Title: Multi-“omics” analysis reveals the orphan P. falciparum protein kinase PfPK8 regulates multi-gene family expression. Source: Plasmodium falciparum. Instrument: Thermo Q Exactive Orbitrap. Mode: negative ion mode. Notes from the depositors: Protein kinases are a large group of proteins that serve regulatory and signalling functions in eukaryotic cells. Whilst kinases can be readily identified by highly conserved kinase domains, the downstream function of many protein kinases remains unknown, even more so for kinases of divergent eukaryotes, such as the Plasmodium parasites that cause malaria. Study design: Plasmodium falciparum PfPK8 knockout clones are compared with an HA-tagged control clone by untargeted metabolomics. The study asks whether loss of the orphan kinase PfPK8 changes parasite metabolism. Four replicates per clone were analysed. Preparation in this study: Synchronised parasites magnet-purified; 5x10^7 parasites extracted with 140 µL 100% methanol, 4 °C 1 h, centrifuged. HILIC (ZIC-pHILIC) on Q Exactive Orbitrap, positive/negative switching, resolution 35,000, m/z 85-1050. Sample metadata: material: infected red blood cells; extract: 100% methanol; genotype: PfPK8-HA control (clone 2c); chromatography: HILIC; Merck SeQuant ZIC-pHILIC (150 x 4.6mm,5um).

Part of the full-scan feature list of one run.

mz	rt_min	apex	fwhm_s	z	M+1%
96.976	14.84	2.8e5	8	-	-
731.257	14.84	2.5e5	6	1	14
96.965	14.84	2.3e5	10	-	-
280.023	14.84	2.1e5	11	-	-
96.960	14.84	1.6e5	5	-	-
112.975	14.84	1.4e5	15	-	-
218.035	14.84	1.2e5	12	-	-
98.974	14.84	8.9e4	12	-	-
914.323	14.84	8.7e4	4	-	-
99.009	14.84	8.5e4	14	-	-
426.165	14.84	7.4e4	7	-	-
690.165	14.84	6.9e4	10	-	-
95.961	14.86	4.2e5	12	-	-
123.993	14.86	2.1e5	13	-	-
226.049	14.86	1.4e5	14	-	-
872.228	14.86	1.2e5	10	1	42
132.013	14.86	1.2e5	3	-	-
296.052	14.86	1.1e5	7	-	-
411.130	14.86	9.8e4	5	-	-
449.107	14.86	8.0e4	10	-	-
445.091	14.86	7.3e4	6	-	-
103.999	14.86	7.2e4	5	-	-
158.082	14.86	7.1e4	7	-	-
161.011	14.86	6.1e4	9	-	-
644.234	14.86	5.5e4	8	-	-
793.258	14.86	5.2e4	6	-	-
218.103	14.87	1.2e5	10	-	-
792.156	14.87	1.0e5	12	-	-
874.324	14.87	7.6e4	8	-	-
691.259	14.87	7.2e4	9	-	-
1055.298	14.87	6.3e4	7	-	-
869.226	14.87	6.1e4	5	-	-
362.617	14.87	5.8e4	9	-	-
325.125	14.89	4.4e5	10	1	15
148.531	14.89	3.4e5	12	-	-
481.136	14.89	1.4e5	13	-	-
199.109	14.89	7.5e4	7	-	-
632.173	14.89	7.0e4	7	-	-
975.221	14.89	6.0e4	5	-	-
180.952	14.89	5.2e4	8	-	-
278.100	14.89	5.1e4	8	-	-
689.162	14.91	2.3e5	11	-	-
877.327	14.91	2.1e5	8	1	37
244.092	14.91	1.8e5	7	-	-
322.988	14.91	1.4e5	13	-	-
182.066	14.91	1.2e5	9	-	-
1060.395	14.91	1.0e5	7	-	-
182.081	14.91	8.6e4	8	-	-
303.049	14.91	7.7e4	11	-	-
117.030	14.91	6.0e4	6	-	-
694.260	14.92	5.1e5	9	1	31
96.977	14.92	1.1e5	8	-	-
1018.300	14.92	6.3e4	4	-	-
703.262	14.92	5.2e4	11	-	-
145.040	14.94	1.0e5	8	-	-
627.171	14.94	8.4e4	7	-	-
351.109	14.94	6.0e4	13	-	-
835.233	14.94	5.9e4	4	-	-
533.176	14.94	5.7e4	4	-	-
259.022	14.95	4.8e5	11	-	-
217.083	14.95	3.0e5	9	-	-
444.104	14.95	2.1e5	10	-	-
657.263	14.95	1.8e5	8	1	27
840.331	14.95	1.4e5	7	1	47
585.075	14.95	7.8e4	6	-	-
363.098	14.95	6.8e4	9	-	-
773.242	14.95	6.7e4	7	-	-
245.103	14.95	5.1e4	13	-	-
487.306	14.97	3.8e5	15	1	29
233.078	14.97	2.2e5	11	-	-
474.196	14.97	1.6e5	8	-	-
327.142	14.97	1.0e5	8	-	-
300.049	14.97	9.2e4	13	-	-
191.020	14.97	8.5e4	38	-	-
169.046	14.97	7.8e4	11	-	-
469.099	14.97	6.5e4	8	-	-
516.332	14.97	5.6e4	9	-	-
356.150	14.97	5.1e4	9	-	-
146.059	14.99	2.8e5	11	-	-
713.475	14.99	9.1e4	10	-	-
679.245	14.99	8.4e4	8	-	-
308.072	14.99	8.2e4	7	-	-
103.015	14.99	7.8e4	33	-	-
125.036	14.99	6.7e4	4	-	-
313.113	15.00	4.7e5	8	-	-
167.044	15.00	3.3e5	12	-	-
300.132	15.00	2.5e5	10	-	-
597.398	15.00	1.7e5	10	1	30
496.180	15.00	1.0e5	6	-	-
541.205	15.00	9.0e4	8	-	-
109.041	15.00	7.2e4	12	-	-
302.148	15.00	6.5e4	7	-	-
200.174	15.00	5.8e4	6	-	-
274.105	15.02	4.1e5	12	1	11
358.139	15.02	3.4e5	8	1	7
145.044	15.02	1.5e5	14	-	-
166.023	15.02	1.1e5	35	-	-
663.170	15.02	7.7e4	7	-	-
329.087	15.02	6.4e4	8	-	-
265.021	15.02	6.1e4	10	-	-
